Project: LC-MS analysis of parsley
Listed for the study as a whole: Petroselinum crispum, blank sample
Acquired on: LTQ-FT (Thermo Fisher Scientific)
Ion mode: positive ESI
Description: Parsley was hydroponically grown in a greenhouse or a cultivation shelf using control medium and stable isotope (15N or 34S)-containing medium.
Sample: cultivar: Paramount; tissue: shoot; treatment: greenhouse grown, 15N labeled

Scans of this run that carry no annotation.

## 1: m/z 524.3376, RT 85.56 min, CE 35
Dominant (>70%): m/z 506.2957
Major (30-70%): m/z 466.2473,507.4528
Minor (10-30%): m/z 169.2201,313.9677,410.3282,442.4080,447.2439,464.4563,496.3729

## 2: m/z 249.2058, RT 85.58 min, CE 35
Dominant (>70%): m/z 122.9755
Major (30-70%): m/z 104.9371
Minor (10-30%): m/z 173.0411
Trace (<10%): m/z 114.9299

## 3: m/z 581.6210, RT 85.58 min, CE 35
Dominant (>70%): m/z 563.3087
Major (30-70%): m/z 275.1432,393.4160,507.4716,545.2938,564.3991
Minor (10-30%): m/z 265.3178,415.2559,491.1064,517.3235

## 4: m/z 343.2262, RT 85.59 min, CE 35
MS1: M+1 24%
Dominant (>70%): m/z 325.2952
Minor (10-30%): m/z 221.1995
Trace (<10%): m/z 177.1768,191.0750,203.2184,245.1968,263.1291,269.2764,287.2836,307.1425

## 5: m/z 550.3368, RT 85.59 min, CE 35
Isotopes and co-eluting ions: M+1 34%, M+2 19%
Dominant (>70%): m/z 531.7752
Major (30-70%): m/z 302.0540,312.9390,476.1887,482.5574,532.6735
Minor (10-30%): m/z 211.2504,505.3699,508.9675,514.8254

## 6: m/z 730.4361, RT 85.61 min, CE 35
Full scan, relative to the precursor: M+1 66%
Dominant (>70%): m/z 533.1212
Major (30-70%): m/z 677.6326,694.0831,712.6344
Minor (10-30%): m/z 352.2562,407.2454,499.5458,548.4742,588.4084,694.7279

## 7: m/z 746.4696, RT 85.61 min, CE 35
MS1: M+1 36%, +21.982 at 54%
Dominant (>70%): m/z 517.4410,688.8505,728.3496
Minor (10-30%): m/z 353.0617,409.0612,480.1976,681.6296,686.7149,700.4939,709.2723

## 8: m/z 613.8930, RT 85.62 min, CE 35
Dominant (>70%): m/z 595.5725
Major (30-70%): m/z 391.3184,599.2823
Minor (10-30%): m/z 383.8446,437.4618,483.1876,541.6732,553.1115,567.2078,577.5956

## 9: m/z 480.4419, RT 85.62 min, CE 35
Dominant (>70%): m/z 462.2871
Major (30-70%): m/z 339.4132
Minor (10-30%): m/z 213.0422,280.0833,338.4094,382.2497,407.1672,463.2577
Trace (<10%): m/z 435.2791,471.2755

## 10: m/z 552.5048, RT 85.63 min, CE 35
Dominant (>70%): m/z 516.1786,534.2939,535.3229
Major (30-70%): m/z 278.3083,295.1630,351.3534,420.8780,471.5739,489.2810,492.3303

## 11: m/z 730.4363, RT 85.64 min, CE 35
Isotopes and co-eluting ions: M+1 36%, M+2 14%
Dominant (>70%): m/z 533.4393
Major (30-70%): m/z 712.4750
Minor (10-30%): m/z 309.0193,335.0850,460.8600,517.3832,598.2119,616.3334,656.3027,713.1523

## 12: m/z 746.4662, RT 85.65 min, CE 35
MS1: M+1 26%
Dominant (>70%): m/z 517.3016,729.2964
Major (30-70%): m/z 271.0918,339.3353,499.4683,531.3754,535.2291,573.9603,716.5549,728.2491

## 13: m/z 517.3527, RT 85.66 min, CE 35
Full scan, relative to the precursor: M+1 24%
Dominant (>70%): m/z 499.3673
Minor (10-30%): m/z 425.4066,481.1443
Trace (<10%): m/z 255.2040,273.2795,407.3845,433.3160,443.2029,459.4128,461.3649

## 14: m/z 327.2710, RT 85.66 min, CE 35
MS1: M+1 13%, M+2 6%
Dominant (>70%): m/z 311.2177
Minor (10-30%): m/z 250.9005,252.9216,270.1043
Trace (<10%): m/z 185.0697,229.2696,255.1286,269.3318,283.1983,301.2114

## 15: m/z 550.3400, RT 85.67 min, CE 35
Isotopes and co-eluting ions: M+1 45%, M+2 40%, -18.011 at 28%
Dominant (>70%): m/z 302.1731,531.7078,532.5750
Major (30-70%): m/z 436.1968,462.9222,489.3247,500.4251,515.0475,518.2618,533.2852

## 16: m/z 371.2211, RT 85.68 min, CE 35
Dominant (>70%): m/z 353.1307
Minor (10-30%): m/z 133.0982,296.9988,354.1551,355.0388
Trace (<10%): m/z 191.1604,208.9461,325.1171,327.0197,362.2174

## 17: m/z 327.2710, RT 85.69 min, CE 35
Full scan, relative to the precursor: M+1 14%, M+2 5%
Dominant (>70%): m/z 311.2639
Major (30-70%): m/z 252.9897
Minor (10-30%): m/z 250.9957,255.2190,297.1229
Trace (<10%): m/z 174.9688,197.1959,283.1406,287.3192,288.0820

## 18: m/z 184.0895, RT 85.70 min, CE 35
Dominant (>70%): m/z 165.9776
Major (30-70%): m/z 148.0113
Minor (10-30%): m/z 129.8753
Trace (<10%): m/z 69.9675,138.0052,142.0986,155.9762

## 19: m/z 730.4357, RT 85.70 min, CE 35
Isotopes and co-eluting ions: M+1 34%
Dominant (>70%): m/z 534.1953
Major (30-70%): m/z 696.0414
Minor (10-30%): m/z 319.3562,365.3823,500.8948,513.5125,599.2892,602.8280,671.1718,703.5458

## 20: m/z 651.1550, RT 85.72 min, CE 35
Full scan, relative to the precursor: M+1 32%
Dominant (>70%): m/z 271.1458
Major (30-70%): m/z 519.1577
Trace (<10%): m/z 433.1393,475.1781,565.0859

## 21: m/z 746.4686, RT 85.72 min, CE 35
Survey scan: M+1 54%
Dominant (>70%): m/z 518.2673,535.3306,549.5051,700.7757
Major (30-70%): m/z 249.7506,369.4341,482.1642,589.4950,617.4532,673.4385

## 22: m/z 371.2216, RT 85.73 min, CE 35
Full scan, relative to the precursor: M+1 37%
Dominant (>70%): m/z 353.3098
Minor (10-30%): m/z 325.1301,352.2920,355.0588
Trace (<10%): m/z 164.9529,182.8711,227.1656,297.0522,326.9178,334.9440

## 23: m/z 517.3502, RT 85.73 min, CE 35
Dominant (>70%): m/z 499.4233
Minor (10-30%): m/z 407.2975,443.3526
Trace (<10%): m/z 273.1678,345.0543,389.2831,425.3589,481.2812

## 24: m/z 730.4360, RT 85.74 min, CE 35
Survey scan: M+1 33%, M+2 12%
Dominant (>70%): m/z 681.5901,696.3878,713.4688
Major (30-70%): m/z 534.4515,537.3769,600.8868,669.4668,672.5207,686.5079,695.4606

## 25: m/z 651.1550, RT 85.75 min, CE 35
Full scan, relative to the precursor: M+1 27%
Dominant (>70%): m/z 271.0139
Major (30-70%): m/z 519.1506
Minor (10-30%): m/z 565.1035
Trace (<10%): m/z 433.1683

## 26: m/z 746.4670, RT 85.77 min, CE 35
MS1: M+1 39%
Dominant (>70%): m/z 729.0303
Major (30-70%): m/z 561.4845
Minor (10-30%): m/z 349.1454,389.3292,500.4908,509.1097,560.4096,579.2780,701.1791,715.9926

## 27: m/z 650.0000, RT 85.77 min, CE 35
Dominant (>70%): m/z 631.3581
Major (30-70%): m/z 632.4572
Minor (10-30%): m/z 468.5587,483.7634,533.0638,563.2771,592.5817,593.4002,603.8666,630.6965

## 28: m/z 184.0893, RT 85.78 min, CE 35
Dominant (>70%): m/z 166.0332
Major (30-70%): m/z 148.0292
Trace (<10%): m/z 112.0823,123.9737,130.0893,138.0364,139.8259,142.0767,142.9763

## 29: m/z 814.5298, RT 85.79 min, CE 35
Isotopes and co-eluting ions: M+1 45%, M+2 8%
Dominant (>70%): m/z 796.4196
Major (30-70%): m/z 553.5779,604.4136,605.0779,608.1015
Minor (10-30%): m/z 446.4771,459.3143,666.2172,738.3754,778.8591

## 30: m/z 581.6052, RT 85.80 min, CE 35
Dominant (>70%): m/z 545.1044,563.3965
Major (30-70%): m/z 275.0159,373.1534,436.2206,461.2936,467.2401,489.5828,507.3144,521.3333

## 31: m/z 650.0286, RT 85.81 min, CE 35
Dominant (>70%): m/z 631.2386
Major (30-70%): m/z 271.1780,433.4252,589.5067,591.3428,595.4753,605.4704,613.2445,632.1389
Minor (10-30%): m/z 341.0562

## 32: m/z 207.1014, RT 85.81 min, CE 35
Dominant (>70%): m/z 176.0305
Minor (10-30%): m/z 174.9869,177.1236,191.9913
Trace (<10%): m/z 147.0034,150.9807,178.9890,188.9619

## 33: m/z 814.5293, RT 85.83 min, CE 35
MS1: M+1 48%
Dominant (>70%): m/z 506.4097,600.3184,650.4563,706.4333,756.7629
Major (30-70%): m/z 270.9232,433.2078,493.7375,500.9533,740.9798

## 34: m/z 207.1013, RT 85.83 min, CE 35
Dominant (>70%): m/z 176.0796
Minor (10-30%): m/z 175.0072,177.1157,191.9855
Trace (<10%): m/z 147.0387,151.0408,179.0289,188.9944

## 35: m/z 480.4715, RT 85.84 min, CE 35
Dominant (>70%): m/z 462.2012
Major (30-70%): m/z 339.3199
Minor (10-30%): m/z 266.1620,434.1144,463.5277
Trace (<10%): m/z 177.0301,278.8595,387.1510,392.0127,436.3404

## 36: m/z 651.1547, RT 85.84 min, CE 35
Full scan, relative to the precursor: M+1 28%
Dominant (>70%): m/z 271.0961,272.1261,520.2100
Minor (10-30%): m/z 519.0693
Trace (<10%): m/z 432.9866,434.0066,476.2524,501.1060,566.2653,633.4730

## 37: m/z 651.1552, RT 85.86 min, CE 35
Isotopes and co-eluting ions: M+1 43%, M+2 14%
Dominant (>70%): m/z 271.0172,272.0990,520.0872
Minor (10-30%): m/z 433.2526,434.1956,519.0087,566.0099
Trace (<10%): m/z 403.1194,633.2507,634.3456

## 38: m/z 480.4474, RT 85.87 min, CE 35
Dominant (>70%): m/z 339.3464,462.2791
Minor (10-30%): m/z 223.1223,254.2312,319.3311,420.2135,421.0446,433.6938,444.3354,463.2974

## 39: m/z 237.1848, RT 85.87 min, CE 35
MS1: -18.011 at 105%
Dominant (>70%): m/z 219.0519
Minor (10-30%): m/z 123.1020,167.0517,177.1402,191.0555,196.0320,201.1489,208.9903
Trace (<10%): m/z 178.9205,195.0690

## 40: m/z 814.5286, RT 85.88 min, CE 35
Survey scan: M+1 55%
Dominant (>70%): m/z 359.1570,635.3113,741.6562,798.1990
Major (30-70%): m/z 453.5311,499.3688,533.3859,551.3054,650.9969,783.3645

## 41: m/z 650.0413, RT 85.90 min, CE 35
Dominant (>70%): m/z 631.4500
Major (30-70%): m/z 575.3595,589.5735,632.5701
Minor (10-30%): m/z 271.2274,351.3630,443.0530,489.3890,588.5519,590.4387

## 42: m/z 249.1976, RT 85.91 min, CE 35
Dominant (>70%): m/z 122.9862
Major (30-70%): m/z 104.9521
Minor (10-30%): m/z 172.9606
Trace (<10%): m/z 114.9333,230.9876

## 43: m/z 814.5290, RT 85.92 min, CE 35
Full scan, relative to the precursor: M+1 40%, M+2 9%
Dominant (>70%): m/z 501.0600,505.1190,757.4141,797.1482
Major (30-70%): m/z 383.1783,493.2374,551.2086,712.3835,734.4028,769.9152

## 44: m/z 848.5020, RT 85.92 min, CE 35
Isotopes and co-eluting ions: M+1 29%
Dominant (>70%): m/z 489.5626,633.4067
Major (30-70%): m/z 577.4164,598.4821,662.5159,816.4948,830.3874
Minor (10-30%): m/z 435.3611,603.6864,685.6027

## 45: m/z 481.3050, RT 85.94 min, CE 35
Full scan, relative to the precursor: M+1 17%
Dominant (>70%): m/z 339.3574,463.1455
Trace (<10%): m/z 419.0290

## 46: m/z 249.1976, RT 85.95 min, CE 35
Dominant (>70%): m/z 122.9654
Major (30-70%): m/z 105.0482
Minor (10-30%): m/z 173.0365
Trace (<10%): m/z 114.9856

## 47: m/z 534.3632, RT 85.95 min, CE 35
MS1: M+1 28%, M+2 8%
Dominant (>70%): m/z 517.3184
Major (30-70%): m/z 409.1225,475.7216,499.4280,516.1574
Minor (10-30%): m/z 191.0491,195.2210,352.1574,353.2433,447.4349

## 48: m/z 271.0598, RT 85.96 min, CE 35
Dominant (>70%): m/z 253.1303
Major (30-70%): m/z 153.0096,203.0898,229.1595
Minor (10-30%): m/z 147.0031,193.1582,215.1398,225.1467,235.0989,243.1640

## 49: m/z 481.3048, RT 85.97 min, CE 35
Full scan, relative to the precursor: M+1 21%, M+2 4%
Dominant (>70%): m/z 339.3295,463.1534
Trace (<10%): m/z 419.2311

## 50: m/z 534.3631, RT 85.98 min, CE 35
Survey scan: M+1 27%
Dominant (>70%): m/z 516.3893
Major (30-70%): m/z 362.9871,498.4665,517.1680
Minor (10-30%): m/z 309.2158,359.3894,408.8606,449.1219,491.6814,499.3596

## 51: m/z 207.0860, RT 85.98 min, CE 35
Dominant (>70%): m/z 176.0490
Minor (10-30%): m/z 175.0337,177.1267,192.0046
Trace (<10%): m/z 151.0830,179.0603

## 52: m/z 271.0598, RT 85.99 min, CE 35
Dominant (>70%): m/z 153.0077,203.0622,253.1452
Major (30-70%): m/z 211.0569,229.1274,243.1774
Minor (10-30%): m/z 197.1086,215.0625,225.1423,235.0816

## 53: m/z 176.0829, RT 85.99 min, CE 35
Dominant (>70%): m/z 160.9617

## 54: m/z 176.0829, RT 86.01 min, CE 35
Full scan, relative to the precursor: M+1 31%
Dominant (>70%): m/z 160.9633

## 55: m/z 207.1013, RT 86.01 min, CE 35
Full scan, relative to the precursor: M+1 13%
Dominant (>70%): m/z 177.0479
Major (30-70%): m/z 176.1085
Minor (10-30%): m/z 178.0467,193.0594
Trace (<10%): m/z 152.0203,180.0354,192.1608

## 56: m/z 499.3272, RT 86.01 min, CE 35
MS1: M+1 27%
Dominant (>70%): m/z 337.2766
Major (30-70%): m/z 481.3217
Minor (10-30%): m/z 245.2735,305.1522,353.2810,371.3654,407.2328,425.3519,445.3256,463.2875

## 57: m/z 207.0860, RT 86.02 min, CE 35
Dominant (>70%): m/z 176.0362
Minor (10-30%): m/z 175.1942,176.9978,192.0383
Trace (<10%): m/z 151.0206,179.0176

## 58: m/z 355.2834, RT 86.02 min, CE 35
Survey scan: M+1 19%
Dominant (>70%): m/z 337.3196
Major (30-70%): m/z 149.0784,263.2866,314.0978
Minor (10-30%): m/z 191.0973,245.1898,257.2153,309.1212,331.9537
Trace (<10%): m/z 319.1842

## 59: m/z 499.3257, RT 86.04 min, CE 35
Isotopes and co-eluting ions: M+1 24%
Dominant (>70%): m/z 337.2416
Major (30-70%): m/z 445.4565,463.2992,481.3033
Minor (10-30%): m/z 263.2843,353.3256,371.3688,389.3643,407.3859,480.6967

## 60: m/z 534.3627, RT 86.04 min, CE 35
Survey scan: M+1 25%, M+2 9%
Dominant (>70%): m/z 517.2072
Major (30-70%): m/z 475.4543,477.3474
Minor (10-30%): m/z 338.6871,461.2355,473.2879,479.3751,483.3129,488.9811,500.1634
